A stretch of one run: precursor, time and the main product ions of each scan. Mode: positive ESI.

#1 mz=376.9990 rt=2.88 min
100.1164 ... 13%
111.0547 ... 9%
114.0929 ... 6%
124.0929 ... 14%
126.0599 ... 6%
139.0095 ... 8%
149.0258 ... 9%
167.0035 ... 23%
167.0125 ... 31%
167.0826 ... 15%
171.0655 ... 12%
174.1575 ... 9%
175.1489 ... 10%
183.0693 ... 6%
192.9887 ... 6%
196.1196 ... 11%
206.1192 ... 9%
207.0332 ... 6%
208.1345 ... 13%
210.9909 ... 22%
211.0009 ... 100%
260.0775 ... 7%
261.1295 ... 10%
261.1403 ... 8%
273.1362 ... 6%
298.0214 ... 9%
299.1541 ... 8%
318.1440 ... 8%

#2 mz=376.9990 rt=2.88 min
96.0828 ... 6%
120.0727 ... 10%
126.0505 ... 5%
139.0112 ... 5%
159.0751 ... 9%
167.0090 ... 24%
167.0568 ... 8%
174.1406 ... 7%
183.1007 ... 4%
200.1096 ... 5%
211.0021 ... 100%
211.9905 ... 7%
212.0052 ... 5%
221.0996 ... 4%
224.0728 ... 6%
228.1573 ... 5%
248.9976 ... 7%
251.1528 ... 5%
261.1233 ... 4%
261.1365 ... 8%
267.1457 ... 5%
277.1537 ... 6%
279.1087 ... 4%
287.1135 ... 4%
302.1354 ... 5%
338.1009 ... 6%
359.1330 ... 5%
360.2097 ... 11%

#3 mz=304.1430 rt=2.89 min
105.0378 ... 14%
108.0461 ... 21%
112.1116 ... 33%
114.9682 ... 16%
122.0639 ... 24%
126.0552 ... 100%
126.0625 ... 26%
130.9826 ... 22%
132.0885 ... 54%
165.0667 ... 16%
174.0000 ... 16%
177.0683 ... 18%
178.9611 ... 18%
191.0018 ... 16%
193.0704 ... 15%
205.0685 ... 15%
206.1026 ... 21%
208.1343 ... 35%
211.1419 ... 14%
217.1011 ... 24%
222.0764 ... 47%
246.1280 ... 17%
259.1514 ... 16%
268.1515 ... 19%
286.1622 ... 33%
287.0853 ... 18%
287.1422 ... 26%
304.1432 ... 36%

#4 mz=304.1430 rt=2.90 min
55.0560 ... 8%
81.0380 ... 11%
85.0273 ... 7%
97.0318 ... 17%
98.0975 ... 16%
110.0971 ... 10%
114.0650 ... 7%
126.0562 ... 100%
127.0439 ... 7%
156.1353 ... 8%
158.0619 ... 9%
160.0765 ... 10%
160.9870 ... 9%
184.1119 ... 8%
186.0752 ... 7%
187.0756 ... 20%
188.0713 ... 9%
192.1630 ... 8%
197.8782 ... 12%
208.1282 ... 9%
208.1392 ... 16%
209.1405 ... 8%
222.0775 ... 20%
244.1474 ... 12%
246.0793 ... 7%
268.1518 ... 12%
286.1662 ... 20%
287.1737 ... 12%

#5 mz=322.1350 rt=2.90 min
97.0330 ... 20%
126.9482 ... 25%
130.0606 ... 25%
136.0764 ... 34%
142.0768 ... 28%
147.0467 ... 36%
148.0840 ... 55%
151.0325 ... 22%
157.0667 ... 22%
164.8857 ... 27%
166.8740 ... 22%
167.0880 ... 37%
172.1111 ... 21%
180.0640 ... 24%
186.0613 ... 27%
194.0810 ... 26%
195.0770 ... 66%
216.1022 ... 24%
222.0764 ... 35%
229.0941 ... 29%
234.1355 ... 23%
240.1300 ... 100%
241.0826 ... 69%
247.1558 ... 23%
254.0974 ... 22%
276.1587 ... 26%
304.1428 ... 29%
305.1530 ... 66%

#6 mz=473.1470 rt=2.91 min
101.0613 ... 33%
127.0724 ... 15%
148.9776 ... 11%
149.0037 ... 9%
161.0167 ... 25%
172.0936 ... 15%
177.0023 ... 12%
191.0258 ... 13%
202.0012 ... 10%
205.0040 ... 100%
207.0108 ... 15%
207.0222 ... 15%
217.1429 ... 12%
221.1603 ... 13%
235.0461 ... 13%
239.0416 ... 13%
256.1752 ... 12%
261.1338 ... 24%
263.0294 ... 13%
263.0457 ... 14%
265.0424 ... 10%
305.1562 ... 17%
307.0391 ... 10%
317.1572 ... 12%
358.1782 ... 22%
367.1147 ... 22%
395.6656 ... 13%
455.3048 ... 11%

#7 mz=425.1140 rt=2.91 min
91.0473 ... 53%
132.0649 ... 56%
174.1518 ... 71%
174.9712 ... 41%
187.0321 ... 64%
191.9765 ... 44%
193.9669 ... 93%
208.1450 ... 41%
220.9812 ... 75%
221.0175 ... 70%
237.0793 ... 53%
240.1158 ... 41%
245.9583 ... 41%
254.0987 ... 100%
257.0959 ... 53%
258.0620 ... 50%
260.0623 ... 51%
266.1389 ... 78%
269.1234 ... 58%
270.1764 ... 44%
272.1981 ... 50%
274.1134 ... 53%
277.1272 ... 49%
307.0766 ... 49%
315.1476 ... 53%
339.1176 ... 38%
407.1915 ... 66%
412.1325 ... 39%

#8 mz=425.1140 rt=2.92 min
127.1027 ... 39%
161.1017 ... 40%
162.0044 ... 30%
162.0495 ... 29%
163.1137 ... 49%
166.0520 ... 57%
171.1564 ... 37%
176.0257 ... 44%
187.0610 ... 30%
193.9659 ... 100%
223.0872 ... 76%
227.0552 ... 33%
227.1747 ... 50%
233.0561 ... 59%
257.1006 ... 33%
275.1875 ... 37%
276.1360 ... 36%
279.0937 ... 31%
281.1369 ... 57%
295.1340 ... 36%
297.0486 ... 50%
308.0866 ... 42%
321.9967 ... 32%
325.1322 ... 56%
344.0151 ... 30%
349.1876 ... 31%
407.1763 ... 48%
412.2003 ... 53%

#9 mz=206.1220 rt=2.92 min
79.9939 ... 30%
92.0222 ... 15%
93.9874 ... 33%
106.0663 ... 33%
107.0719 ... 14%
108.0432 ... 40%
109.0451 ... 12%
109.0557 ... 34%
115.0537 ... 20%
115.0586 ... 14%
118.0579 ... 19%
118.0715 ... 15%
119.0419 ... 13%
119.0867 ... 12%
121.0313 ... 19%
124.0762 ... 100%
124.0866 ... 27%
132.0845 ... 20%
137.0119 ... 14%
147.0969 ... 22%
148.0746 ... 20%
149.0321 ... 18%
161.0598 ... 15%
164.0485 ... 13%
175.0735 ... 15%
176.0676 ... 12%
176.0883 ... 17%
190.0902 ... 14%

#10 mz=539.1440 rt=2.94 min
110.9746 ... 3%
115.0064 ... 3%
128.9823 ... 3%
130.1134 ... 3%
156.1324 ... 3%
173.0484 ... 4%
187.0296 ... 4%
200.9987 ... 3%
213.0059 ... 26%
231.0188 ... 24%
231.0275 ... 10%
235.9337 ... 3%
253.0026 ... 3%
271.0286 ... 3%
271.0445 ... 10%
289.0622 ... 100%
290.0665 ... 9%
290.0781 ... 3%
295.0738 ... 4%
307.0349 ... 5%
329.0190 ... 4%
347.1011 ... 13%
387.0468 ... 3%
387.0609 ... 6%
389.1111 ... 3%
432.8165 ... 4%
463.1164 ... 3%
507.0545 ... 4%

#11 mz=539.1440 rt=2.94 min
100.1106 ... 5%
110.9817 ... 12%
128.9838 ... 6%
191.0632 ... 5%
195.9905 ... 9%
203.9817 ... 4%
213.0078 ... 11%
231.0151 ... 13%
231.0265 ... 17%
244.1576 ... 4%
250.9991 ... 6%
271.0493 ... 5%
289.0613 ... 100%
295.0738 ... 5%
326.0075 ... 5%
347.1003 ... 5%
365.1140 ... 5%
369.0557 ... 9%
376.1316 ... 4%
387.0623 ... 5%
405.1570 ... 6%
422.1608 ... 4%
436.7665 ... 4%
442.1666 ... 6%
445.1028 ... 17%
452.1400 ... 5%
521.1508 ... 5%
522.2469 ... 13%

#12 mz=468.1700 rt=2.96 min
126.0576 ... 11%
155.0867 ... 7%
183.9937 ... 5%
197.1156 ... 9%
201.9990 ... 5%
216.0719 ... 6%
218.0839 ... 9%
224.0928 ... 12%
231.0263 ... 5%
236.0800 ... 7%
241.1255 ... 6%
242.1216 ... 5%
243.0235 ... 5%
252.1252 ... 5%
266.9307 ... 5%
267.0038 ... 5%
295.1134 ... 5%
304.1218 ... 5%
319.1250 ... 11%
324.0912 ... 7%
331.1363 ... 9%
332.9964 ... 7%
347.0632 ... 5%
347.0989 ... 100%
347.1937 ... 7%
351.0969 ... 6%
362.1652 ... 5%
425.2268 ... 5%

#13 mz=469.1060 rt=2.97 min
160.0399 ... 4%
160.8485 ... 3%
181.0922 ... 3%
193.0452 ... 3%
199.1126 ... 3%
201.9915 ... 3%
203.0512 ... 5%
210.1088 ... 3%
225.1164 ... 6%
245.1131 ... 4%
259.1654 ... 4%
260.0067 ... 4%
283.1093 ... 5%
284.1111 ... 6%
305.1284 ... 6%
307.1098 ... 5%
330.0917 ... 3%
336.1447 ... 5%
340.2709 ... 4%
347.0970 ... 100%
348.0910 ... 7%
348.1083 ... 8%
363.0744 ... 3%
368.1860 ... 8%
371.1345 ... 6%
407.1944 ... 4%
416.1906 ... 5%
433.0968 ... 5%

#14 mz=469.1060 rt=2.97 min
94.0695 ... 3%
100.1161 ... 7%
112.1136 ... 3%
139.0768 ... 6%
259.0741 ... 4%
285.1030 ... 4%
287.0827 ... 4%
293.1261 ... 4%
300.0783 ... 5%
317.0984 ... 5%
339.2876 ... 4%
343.1487 ... 5%
347.0999 ... 100%
348.0476 ... 3%
348.0998 ... 9%
350.1648 ... 3%
368.1718 ... 3%
393.1677 ... 4%
406.2542 ... 4%
421.1862 ... 4%
425.2354 ... 4%
433.1786 ... 5%
433.2399 ... 7%
452.1200 ... 5%
452.1478 ... 7%
452.2005 ... 5%
452.3528 ... 3%
453.3327 ... 4%

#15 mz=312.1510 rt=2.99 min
83.0871 ... 19%
86.0656 ... 16%
97.1071 ... 12%
109.0637 ... 12%
113.0919 ... 13%
120.0800 ... 14%
124.1230 ... 26%
126.0915 ... 13%
135.0405 ... 12%
136.1186 ... 13%
138.0927 ... 14%
148.0745 ... 37%
151.0686 ... 14%
155.0648 ... 12%
156.0656 ... 12%
166.0870 ... 100%
166.0969 ... 23%
167.0724 ... 17%
168.0323 ... 14%
178.1228 ... 13%
185.1390 ... 37%
212.0842 ... 17%
212.0935 ... 69%
213.0562 ... 14%
230.1039 ... 30%
235.1322 ... 12%
249.2121 ... 16%
295.2098 ... 12%

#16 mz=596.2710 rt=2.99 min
222.1378 ... 17%
222.1655 ... 32%
229.1583 ... 10%
240.1523 ... 28%
240.1593 ... 56%
244.0529 ... 13%
246.1712 ... 14%
253.1101 ... 12%
258.1714 ... 62%
263.1316 ... 14%
264.1298 ... 10%
276.1836 ... 28%
278.1473 ... 12%
295.0727 ... 11%
336.0466 ... 12%
339.1819 ... 11%
345.0848 ... 16%
346.1570 ... 13%
410.0950 ... 17%
420.2368 ... 22%
448.2070 ... 17%
482.1435 ... 12%
498.1836 ... 16%
521.0798 ... 13%
522.2057 ... 13%
539.1306 ... 10%
578.2823 ... 79%
596.2786 ... 100%

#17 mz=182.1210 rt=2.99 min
82.0651 ... 4%
83.0087 ... 5%
84.9677 ... 7%
91.0188 ... 32%
91.0515 ... 4%
91.0579 ... 3%
97.9703 ... 29%
97.9768 ... 9%
100.9240 ... 4%
100.9337 ... 6%
100.9583 ... 4%
102.0435 ... 8%
108.0877 ... 5%
119.0061 ... 10%
119.0146 ... 43%
119.0852 ... 8%
124.1057 ... 4%
127.0598 ... 4%
128.0462 ... 5%
130.0664 ... 6%
132.0864 ... 4%
136.0459 ... 6%
138.0813 ... 5%
140.8930 ... 4%
147.0075 ... 100%
148.0152 ... 4%
164.0024 ... 4%
168.1696 ... 4%

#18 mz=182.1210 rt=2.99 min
56.9446 ... 8%
81.0331 ... 4%
81.0537 ... 4%
84.0797 ... 3%
85.0335 ... 5%
85.0420 ... 3%
91.0140 ... 13%
91.0199 ... 29%
91.0550 ... 4%
93.0716 ... 4%
96.9732 ... 5%
97.9696 ... 19%
99.9381 ... 6%
100.9573 ... 4%
105.0673 ... 4%
107.0752 ... 5%
119.0092 ... 13%
119.0164 ... 38%
122.0664 ... 4%
123.0602 ... 6%
124.0444 ... 4%
124.8899 ... 4%
139.0522 ... 11%
146.0593 ... 7%
147.0074 ... 100%
147.0906 ... 7%
153.0684 ... 6%
155.0893 ... 16%

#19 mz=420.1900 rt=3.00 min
108.0509 ... 46%
112.1169 ... 33%
140.0683 ... 53%
167.0717 ... 55%
173.0565 ... 25%
174.1524 ... 46%
178.1266 ... 28%
192.1554 ... 42%
209.1191 ... 32%
222.1399 ... 44%
222.1513 ... 93%
240.1605 ... 100%
240.1727 ... 50%
241.1690 ... 42%
252.1560 ... 27%
258.1642 ... 52%
258.1792 ... 51%
262.0620 ... 54%
289.1065 ... 28%
291.0965 ... 31%
302.0675 ... 30%
317.1256 ... 30%
358.1157 ... 28%
360.1515 ... 25%
363.1642 ... 54%
402.1722 ... 52%
402.2131 ... 57%
403.2291 ... 26%

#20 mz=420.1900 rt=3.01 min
56.0565 ... 19%
58.9192 ... 15%
97.0667 ... 11%
108.0491 ... 25%
112.1107 ... 28%
171.0282 ... 18%
174.1495 ... 47%
194.1252 ... 15%
216.1320 ... 22%
222.1493 ... 55%
222.1620 ... 19%
227.0927 ... 16%
240.1519 ... 32%
240.1637 ... 42%
240.1740 ... 33%
242.0986 ... 12%
248.0945 ... 13%
258.1693 ... 100%
276.1898 ... 19%
277.0658 ... 15%
304.1570 ... 15%
319.1617 ... 17%
320.1345 ... 11%
331.1686 ... 14%
397.7206 ... 11%
402.2266 ... 21%
403.2404 ... 19%
403.9970 ... 16%

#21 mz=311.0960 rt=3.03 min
99.0557 ... 17%
105.0750 ... 12%
107.0486 ... 100%
107.0554 ... 20%
111.0603 ... 13%
121.0977 ... 11%
122.0650 ... 13%
123.1252 ... 13%
135.0915 ... 13%
145.0625 ... 46%
148.0773 ... 26%
149.0260 ... 11%
152.1468 ... 13%
161.0826 ... 24%
165.1493 ... 12%
166.1043 ... 14%
168.1032 ... 10%
171.0801 ... 10%
172.1306 ... 15%
177.0821 ... 10%
193.0578 ... 14%
230.0729 ... 23%
230.1340 ... 10%
248.0924 ... 13%
265.1184 ... 33%
265.1291 ... 32%
267.1612 ... 10%
294.0850 ... 12%

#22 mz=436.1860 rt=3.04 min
88.0747 ... 36%
108.0441 ... 78%
112.0569 ... 25%
119.0529 ... 34%
121.0707 ... 26%
146.1185 ... 45%
173.1017 ... 35%
174.1310 ... 27%
180.0744 ... 44%
190.1420 ... 70%
206.1015 ... 27%
210.0944 ... 25%
214.1007 ... 34%
217.1059 ... 31%
222.1144 ... 32%
227.1867 ... 26%
255.1612 ... 26%
275.0599 ... 26%
277.0118 ... 38%
281.1602 ... 43%
303.1129 ... 100%
318.1035 ... 35%
382.1784 ... 43%
391.1443 ... 29%
418.2073 ... 70%
418.2206 ... 61%
419.1960 ... 39%
419.2098 ... 96%

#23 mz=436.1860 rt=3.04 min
70.0666 ... 34%
108.0468 ... 34%
125.0323 ... 28%
143.1026 ... 25%
144.0648 ... 35%
151.0749 ... 40%
157.0533 ... 61%
195.1259 ... 30%
198.0929 ... 33%
198.1124 ... 71%
201.0417 ... 25%
222.0613 ... 31%
227.0903 ... 23%
246.1395 ... 26%
269.2140 ... 37%
271.1411 ... 28%
289.1185 ... 38%
299.1022 ... 27%
305.1712 ... 25%
333.1039 ... 30%
357.0652 ... 29%
369.0517 ... 24%
400.2023 ... 82%
418.2217 ... 43%
419.1651 ... 29%
419.1929 ... 35%
419.2202 ... 67%
436.1854 ... 100%

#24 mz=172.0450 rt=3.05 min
71.9290 ... 45%
71.9352 ... 24%
72.9367 ... 23%
72.9418 ... 14%
81.0406 ... 15%
83.0864 ... 16%
89.9426 ... 49%
90.9402 ... 17%
91.0545 ... 39%
94.0333 ... 27%
103.0510 ... 18%
104.0537 ... 100%
105.0542 ... 17%
115.0512 ... 26%
115.0594 ... 16%
117.0665 ... 26%
117.0726 ... 20%
126.0889 ... 15%
127.0495 ... 27%
127.0582 ... 38%
129.0683 ... 19%
143.0784 ... 16%
144.0853 ... 47%
145.0724 ... 27%
157.0833 ... 24%
157.0915 ... 58%
158.0948 ... 16%
160.1940 ... 18%

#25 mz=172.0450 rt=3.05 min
69.0738 ... 23%
71.9314 ... 100%
71.9404 ... 40%
72.9398 ... 36%
77.0436 ... 34%
83.0634 ... 36%
88.0153 ... 24%
89.9405 ... 74%
90.9825 ... 46%
94.0344 ... 31%
98.0979 ... 29%
103.0523 ... 36%
104.0493 ... 95%
105.0705 ... 30%
114.9949 ... 32%
115.0546 ... 34%
116.0634 ... 38%
127.0527 ... 30%
128.0522 ... 38%
128.0677 ... 37%
129.0594 ... 31%
129.0774 ... 25%
130.0667 ... 28%
143.0791 ... 21%
144.0500 ... 23%
145.0761 ... 30%
154.0644 ... 25%
157.0875 ... 39%

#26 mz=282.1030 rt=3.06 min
81.0686 ... 4%
89.0573 ... 3%
89.0633 ... 8%
91.0530 ... 9%
91.0586 ... 5%
98.0975 ... 95%
99.1031 ... 6%
109.0649 ... 3%
116.1078 ... 49%
121.0632 ... 10%
149.0232 ... 100%
149.0301 ... 27%
150.0248 ... 6%
150.0349 ... 2%
205.1452 ... 4%

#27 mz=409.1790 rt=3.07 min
97.9990 ... 63%
120.0891 ... 46%
130.0671 ... 45%
137.1115 ... 29%
138.9655 ... 29%
141.1029 ... 25%
180.0397 ... 42%
182.0216 ... 36%
195.0830 ... 100%
200.1767 ... 47%
208.0099 ... 26%
217.9772 ... 25%
221.1059 ... 27%
222.1131 ... 45%
247.0704 ... 40%
265.0798 ... 26%
266.1943 ... 59%
282.1017 ... 39%
291.1306 ... 37%
310.1609 ... 40%
314.3738 ... 35%
315.1522 ... 29%
330.1442 ... 27%
334.1578 ... 29%
345.1374 ... 33%
363.1786 ... 26%
373.1397 ... 26%
391.1496 ... 51%

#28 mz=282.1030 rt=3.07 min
81.0702 ... 4%
89.0603 ... 8%
91.0540 ... 9%
91.0604 ... 5%
93.0713 ... 4%
98.0974 ... 75%
116.1058 ... 31%
117.1110 ... 2%
121.0647 ... 29%
133.0864 ... 3%
149.0232 ... 100%
150.0314 ... 4%
188.1172 ... 2%
200.0764 ... 3%
207.0716 ... 3%

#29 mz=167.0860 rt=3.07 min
67.0287 ... 3%
68.0369 ... 2%
82.9773 ... 3%
83.0873 ... 3%
84.0768 ... 2%
84.0854 ... 2%
84.9615 ... 100%
85.0344 ... 3%
85.9698 ... 6%
86.0972 ... 3%
91.0520 ... 3%
93.0539 ... 2%
97.0600 ... 2%
101.0035 ... 6%
105.0736 ... 3%
107.0712 ... 3%
109.0228 ... 4%
115.0547 ... 2%
116.0071 ... 5%
121.0722 ... 3%
122.0978 ... 2%
123.0382 ... 4%
123.0444 ... 10%
131.0873 ... 3%
133.0411 ... 4%
136.0768 ... 3%
139.0534 ... 5%
152.0683 ... 2%

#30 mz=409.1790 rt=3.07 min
124.1063 ... 38%
126.1002 ... 38%
149.0305 ... 65%
160.0817 ... 41%
169.0669 ... 45%
169.1057 ... 57%
176.1049 ... 38%
183.1187 ... 38%
191.1592 ... 38%
213.9866 ... 46%
215.0251 ... 38%
215.0905 ... 39%
216.1623 ... 55%
217.0339 ... 68%
255.1542 ... 43%
256.0906 ... 38%
263.2430 ... 43%
267.1776 ... 64%
268.9770 ... 38%
283.1640 ... 38%
286.1396 ... 57%
314.0979 ... 43%
345.1295 ... 100%
364.2133 ... 93%
391.1802 ... 41%
391.2250 ... 49%
392.1376 ... 38%
409.1834 ... 86%

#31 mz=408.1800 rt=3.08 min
112.1128 ... 24%
130.1528 ... 19%
130.1626 ... 100%
168.0869 ... 24%
175.0309 ... 13%
209.1662 ... 13%
211.0033 ... 17%
218.0827 ... 14%
218.1176 ... 15%
226.0666 ... 34%
229.1244 ... 19%
241.1263 ... 23%
247.0394 ... 20%
259.1355 ... 16%
261.0811 ... 16%
261.1002 ... 38%
261.1448 ... 19%
276.1615 ... 14%
280.1595 ... 47%
280.1728 ... 14%
286.1893 ... 15%
307.0884 ... 16%
315.1095 ... 32%
317.1885 ... 14%
330.1113 ... 14%
364.2321 ... 23%
391.1886 ... 26%
391.2217 ... 13%

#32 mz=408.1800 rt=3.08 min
70.0676 ... 28%
98.9830 ... 30%
124.1229 ... 30%
129.0650 ... 26%
135.0217 ... 46%
146.1251 ... 28%
156.0877 ... 33%
164.0866 ... 33%
216.0727 ... 45%
217.1049 ... 39%
233.0628 ... 57%
242.0734 ... 39%
246.0590 ... 100%
247.0705 ... 25%
251.1378 ... 39%
259.1233 ... 72%
277.0447 ... 33%
293.1490 ... 25%
305.0350 ... 40%
309.0643 ... 29%
310.0727 ... 33%
310.8370 ... 38%
322.1770 ... 34%
327.0757 ... 24%
360.0896 ... 27%
365.7252 ... 24%
390.1602 ... 77%
391.1854 ... 96%

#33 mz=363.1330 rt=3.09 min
116.1129 ... 40%
127.0764 ... 35%
152.0471 ... 38%
157.0462 ... 44%
164.0671 ... 44%
175.1461 ... 53%
186.1290 ... 34%
189.0513 ... 84%
191.0574 ... 48%
197.1347 ... 40%
214.1160 ... 80%
217.1023 ... 64%
218.0878 ... 83%
247.1634 ... 49%
259.1197 ... 90%
261.1350 ... 41%
263.9366 ... 63%
281.0716 ... 49%
282.1017 ... 100%
284.1232 ... 43%
287.0214 ... 34%
296.1613 ... 36%
318.1663 ... 48%
319.1122 ... 34%
319.2608 ... 34%
320.1758 ... 39%
345.1545 ... 54%
346.2084 ... 54%

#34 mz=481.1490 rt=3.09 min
102.0594 ... 34%
110.0708 ... 55%
110.0963 ... 34%
111.0399 ... 45%
124.0762 ... 35%
138.1345 ... 55%
139.0832 ... 59%
144.1118 ... 53%
156.1066 ... 54%
208.1114 ... 33%
256.0927 ... 39%
262.0349 ... 32%
335.0616 ... 35%
346.0938 ... 55%
382.0940 ... 46%
395.9909 ... 41%
399.1362 ... 46%
405.1138 ... 64%
416.1462 ... 36%
417.2697 ... 50%
419.2015 ... 32%
437.2050 ... 61%
440.1469 ... 37%
445.1165 ... 36%
464.1381 ... 55%
464.2194 ... 49%
472.2162 ... 50%
481.1548 ... 100%

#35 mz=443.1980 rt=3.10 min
99.0521 ... 76%
100.1155 ... 67%
114.0924 ... 55%
133.0961 ... 29%
154.0863 ... 30%
174.0421 ... 24%
182.1235 ... 30%
184.0732 ... 20%
210.0595 ... 100%
212.1297 ... 20%
217.1243 ... 35%
228.1775 ... 55%
228.1939 ... 27%
261.1425 ... 24%
265.1621 ... 37%
279.0352 ... 23%
298.0623 ... 23%
299.0519 ... 63%
322.2548 ... 23%
326.1104 ... 23%
328.1097 ... 21%
343.3096 ... 73%
344.3121 ... 21%
346.8638 ... 50%
362.1836 ... 23%
379.0872 ... 23%
425.0674 ... 33%
443.2037 ... 50%

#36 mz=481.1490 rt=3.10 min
105.0687 ... 47%
121.0391 ... 42%
122.0239 ... 84%
130.1569 ... 44%
163.1080 ... 42%
165.0687 ... 82%
189.0708 ... 47%
205.1271 ... 46%
233.9794 ... 74%
235.0646 ... 42%
242.1789 ... 53%
268.9574 ... 46%
269.0913 ... 42%
272.9811 ... 56%
281.1109 ... 47%
283.1265 ... 42%
301.1022 ... 60%
302.1287 ... 70%
320.1709 ... 44%
332.1647 ... 53%
340.8055 ... 44%
365.1962 ... 100%
390.1688 ... 47%
393.1222 ... 58%
421.1366 ... 60%
422.2773 ... 86%
425.1855 ... 44%
463.1453 ... 81%

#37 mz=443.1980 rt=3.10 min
116.1053 ... 46%
132.0837 ... 25%
162.0613 ... 35%
169.0457 ... 29%
197.1096 ... 56%
200.1265 ... 32%
208.0718 ... 62%
209.1623 ... 41%
211.1918 ... 28%
215.0984 ... 55%
221.0925 ... 35%
230.2245 ... 100%
241.1006 ... 32%
252.0590 ... 26%
255.0240 ... 27%
257.1530 ... 28%
269.1091 ... 39%
328.0545 ... 34%
330.2333 ... 36%
355.1736 ... 28%
372.1160 ... 41%
397.1416 ... 30%
407.2990 ... 35%
408.1593 ... 34%
425.2811 ... 37%
425.3134 ... 67%
426.1795 ... 55%
426.2985 ... 27%

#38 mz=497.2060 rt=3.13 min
87.0506 ... 100%
126.8621 ... 85%
207.1010 ... 35%
213.0559 ... 47%
224.0424 ... 39%
260.1304 ... 38%
267.1427 ... 47%
272.1945 ... 45%
279.1737 ... 35%
281.1017 ... 35%
284.0684 ... 52%
295.1292 ... 36%
298.8656 ... 52%
311.0497 ... 36%
317.1952 ... 39%
344.1459 ... 68%
349.0929 ... 36%
381.1375 ... 55%
389.1393 ... 83%
390.0236 ... 45%
398.1545 ... 36%
399.1788 ... 36%
404.1304 ... 47%
409.1589 ... 71%
410.1541 ... 45%
456.7591 ... 56%
479.2244 ... 74%
479.2458 ... 61%

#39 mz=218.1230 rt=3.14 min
91.0572 ... 13%
94.0611 ... 13%
94.0674 ... 12%
111.0708 ... 6%
121.0883 ... 8%
124.0443 ... 9%
136.0706 ... 22%
136.0780 ... 100%
137.0826 ... 14%
137.0894 ... 6%
139.0130 ... 6%
139.0977 ... 6%
141.0103 ... 8%
145.0732 ... 7%
145.0825 ... 12%
145.1031 ... 9%
146.0957 ... 15%
160.0428 ... 18%
163.0723 ... 9%
172.0769 ... 7%
173.0755 ... 16%
173.1146 ... 10%
174.1015 ... 7%
187.1026 ... 6%
195.0992 ... 6%
200.1391 ... 10%
201.0480 ... 9%
201.0969 ... 8%

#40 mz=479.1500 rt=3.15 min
108.0788 ... 19%
136.0802 ... 11%
163.9935 ... 13%
167.0423 ... 23%
177.0545 ... 13%
196.0100 ... 13%
197.0313 ... 30%
199.1601 ... 12%
208.0465 ... 15%
212.1385 ... 17%
218.1204 ... 15%
236.0180 ... 15%
243.0590 ... 15%
250.1138 ... 12%
280.2047 ... 14%
289.0301 ... 12%
312.2620 ... 15%
321.1247 ... 26%
331.1090 ... 15%
331.2103 ... 14%
367.1759 ... 13%
375.1270 ... 15%
380.1853 ... 15%
398.1288 ... 26%
406.2142 ... 17%
408.1895 ... 26%
442.1862 ... 12%
479.1546 ... 100%

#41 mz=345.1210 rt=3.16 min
112.1130 ... 100%
115.0995 ... 69%
116.1087 ... 69%
118.0938 ... 61%
127.0715 ... 61%
163.1303 ... 99%
167.0345 ... 66%
171.1134 ... 83%
173.0860 ... 92%
176.0717 ... 46%
194.1188 ... 54%
199.1443 ... 49%
200.0692 ... 59%
219.0609 ... 48%
225.0278 ... 73%
228.0945 ... 73%
245.0602 ... 48%
246.1544 ... 49%
253.0550 ... 76%
285.2245 ... 56%
286.0914 ... 66%
287.1251 ... 61%
291.8512 ... 54%
300.1527 ... 54%
305.0986 ... 58%
309.1370 ... 48%
328.0153 ... 63%
328.2317 ... 65%

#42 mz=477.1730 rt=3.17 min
111.0550 ... 13%
127.0759 ... 14%
129.0634 ... 17%
133.0924 ... 44%
139.0756 ... 22%
179.0620 ... 13%
192.1708 ... 14%
194.0869 ... 14%
195.0484 ... 20%
206.0849 ... 20%
237.1106 ... 19%
237.1234 ... 100%
263.0847 ... 15%
268.0672 ... 19%
291.1852 ... 33%
315.1496 ... 14%
338.0950 ... 13%
375.1645 ... 14%
378.1299 ... 84%
382.1738 ... 15%
382.2480 ... 17%
386.6692 ... 14%
395.0800 ... 14%
395.1837 ... 17%
396.1210 ... 13%
432.1515 ... 25%
435.1233 ... 17%
459.3244 ... 16%

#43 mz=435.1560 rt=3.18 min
108.0442 ... 70%
119.0926 ... 35%
126.0555 ... 96%
147.0160 ... 29%
174.0070 ... 32%
174.1496 ... 45%
182.0519 ... 31%
214.1546 ... 33%
215.1351 ... 34%
221.0153 ... 33%
227.1433 ... 30%
228.0679 ... 37%
241.1136 ... 29%
255.0817 ... 32%
260.0528 ... 37%
266.1646 ... 44%
276.1733 ... 100%
309.0517 ... 31%
318.0555 ... 29%
335.1316 ... 33%
347.1656 ... 52%
347.2396 ... 57%
356.1215 ... 32%
359.1353 ... 29%
377.1483 ... 50%
390.1983 ... 38%
394.1401 ... 32%
435.1530 ... 65%

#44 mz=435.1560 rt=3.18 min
126.0566 ... 100%
157.0570 ... 32%
165.0363 ... 35%
173.0824 ... 26%
192.1138 ... 73%
193.1458 ... 32%
199.0760 ... 23%
208.1614 ... 29%
209.0436 ... 23%
221.0820 ... 27%
226.0359 ... 23%
235.1190 ... 24%
243.0403 ... 23%
248.0352 ... 22%
261.1274 ... 67%
263.1518 ... 91%
273.1496 ... 27%
306.8139 ... 25%
308.0894 ... 22%
329.1591 ... 23%
331.0502 ... 30%
337.1198 ... 57%
345.0733 ... 26%
352.9349 ... 49%
389.1024 ... 42%
393.1523 ... 31%
400.9820 ... 29%
418.2055 ... 42%

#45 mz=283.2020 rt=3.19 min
100.1082 ... 9%
100.1162 ... 21%
107.0515 ... 9%
109.0712 ... 9%
112.1123 ... 100%
112.1209 ... 41%
121.0667 ... 18%
124.0724 ... 9%
125.1066 ... 13%
126.0562 ... 11%
138.0949 ... 10%
140.1479 ... 30%
141.1410 ... 11%
152.1056 ... 9%
154.0606 ... 9%
154.1232 ... 9%
156.1012 ... 10%
159.0243 ... 9%
159.1116 ... 16%
177.0815 ... 16%
184.0981 ... 20%
192.1061 ... 11%
199.0883 ... 8%
202.1021 ... 13%
225.1742 ... 12%
265.1537 ... 9%
266.1793 ... 34%
266.1939 ... 14%

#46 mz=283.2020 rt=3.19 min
73.0545 ... 18%
83.0843 ... 10%
83.0890 ... 12%
93.0721 ... 11%
98.1008 ... 11%
99.0688 ... 12%
100.1109 ... 13%
112.1118 ... 100%
112.1258 ... 34%
113.1126 ... 14%
121.0626 ... 19%
121.0728 ... 35%
127.0736 ... 12%
131.0841 ... 11%
141.0707 ... 10%
147.1056 ... 10%
148.0750 ... 9%
149.0784 ... 24%
156.9584 ... 13%
167.0747 ... 10%
173.1000 ... 15%
180.0679 ... 12%
183.1133 ... 10%
222.1846 ... 12%
223.1484 ... 15%
238.1102 ... 11%
251.0849 ... 10%
265.1472 ... 17%

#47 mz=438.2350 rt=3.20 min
81.0694 ... 16%
108.0484 ... 33%
112.1151 ... 16%
139.1168 ... 19%
154.1239 ... 100%
167.0875 ... 18%
169.0983 ... 34%
184.1321 ... 15%
195.0770 ... 23%
207.0716 ... 25%
229.0076 ... 20%
229.1164 ... 15%
233.1714 ... 18%
240.1376 ... 69%
264.1711 ... 17%
278.1337 ... 18%
284.0948 ... 15%
298.1149 ... 42%
299.2400 ... 16%
317.0853 ... 21%
322.0497 ... 21%
367.2389 ... 19%
385.2265 ... 27%
395.2376 ... 79%
402.2396 ... 20%
420.2225 ... 23%
421.2030 ... 26%
422.1486 ... 26%

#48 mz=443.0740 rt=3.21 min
135.1249 ... 9%
157.0563 ... 17%
159.1194 ... 10%
183.0625 ... 10%
196.1828 ... 14%
210.1816 ... 9%
213.1933 ... 13%
230.2206 ... 22%
236.0910 ... 10%
280.9977 ... 13%
325.3004 ... 11%
326.2855 ... 30%
328.1214 ... 15%
330.2397 ... 41%
331.2527 ... 12%
343.3120 ... 100%
344.3178 ... 10%
349.2691 ... 17%
359.1056 ... 10%
372.3136 ... 9%
385.0789 ... 9%
385.1912 ... 9%
400.2451 ... 13%
407.3044 ... 21%
425.2955 ... 11%
425.3135 ... 11%
426.3181 ... 29%
441.2044 ... 11%

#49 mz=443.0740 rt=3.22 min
86.0677 ... 33%
101.0739 ... 18%
140.0733 ... 14%
166.0502 ... 19%
203.0670 ... 17%
215.0030 ... 25%
230.0399 ... 24%
230.2398 ... 18%
263.1990 ... 20%
273.0826 ... 15%
273.1082 ... 17%
276.1088 ... 24%
295.1328 ... 14%
295.1643 ... 16%
309.1278 ... 20%
330.2455 ... 23%
333.1583 ... 16%
335.1435 ... 15%
340.2662 ... 22%
343.0697 ... 17%
343.3098 ... 100%
344.3089 ... 28%
344.8508 ... 21%
400.1273 ... 21%
425.1887 ... 22%
425.3074 ... 38%
426.2922 ... 30%
426.3200 ... 19%

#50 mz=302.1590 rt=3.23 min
101.0601 ... 36%
107.0478 ... 72%
111.0437 ... 42%
112.1124 ... 86%
112.1188 ... 43%
117.0723 ... 49%
122.1024 ... 38%
124.0608 ... 84%
153.0564 ... 50%
158.1138 ... 44%
176.9688 ... 37%
184.1059 ... 46%
184.1454 ... 43%
187.0631 ... 73%
188.1457 ... 63%
202.0634 ... 43%
204.1056 ... 59%
211.0934 ... 56%
220.0972 ... 45%
220.9573 ... 66%
221.0899 ... 56%
222.0781 ... 37%
238.1779 ... 40%
239.1824 ... 51%
240.1014 ... 44%
245.1053 ... 100%
255.1291 ... 41%
284.2267 ... 42%

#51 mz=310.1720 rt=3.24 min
80.0593 ... 19%
107.0844 ... 26%
118.0912 ... 18%
135.1109 ... 22%
136.1127 ... 19%
139.0583 ... 19%
150.0936 ... 16%
165.0544 ... 35%
165.0900 ... 17%
167.0304 ... 26%
168.0385 ... 17%
176.1425 ... 26%
177.0561 ... 21%
181.1331 ... 19%
184.9698 ... 19%
189.0265 ... 29%
192.0649 ... 28%
193.0479 ... 23%
204.9828 ... 100%
210.9984 ... 29%
212.1118 ... 33%
219.0644 ... 20%
224.1578 ... 18%
229.1268 ... 23%
232.1397 ... 29%
250.1270 ... 18%
251.0960 ... 24%
280.1833 ... 17%

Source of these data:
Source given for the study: cover crops
Preparation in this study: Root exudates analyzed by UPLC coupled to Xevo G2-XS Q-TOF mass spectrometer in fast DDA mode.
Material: root exudate
Study: CoverCrop RootExudates LCMS/MS DDA
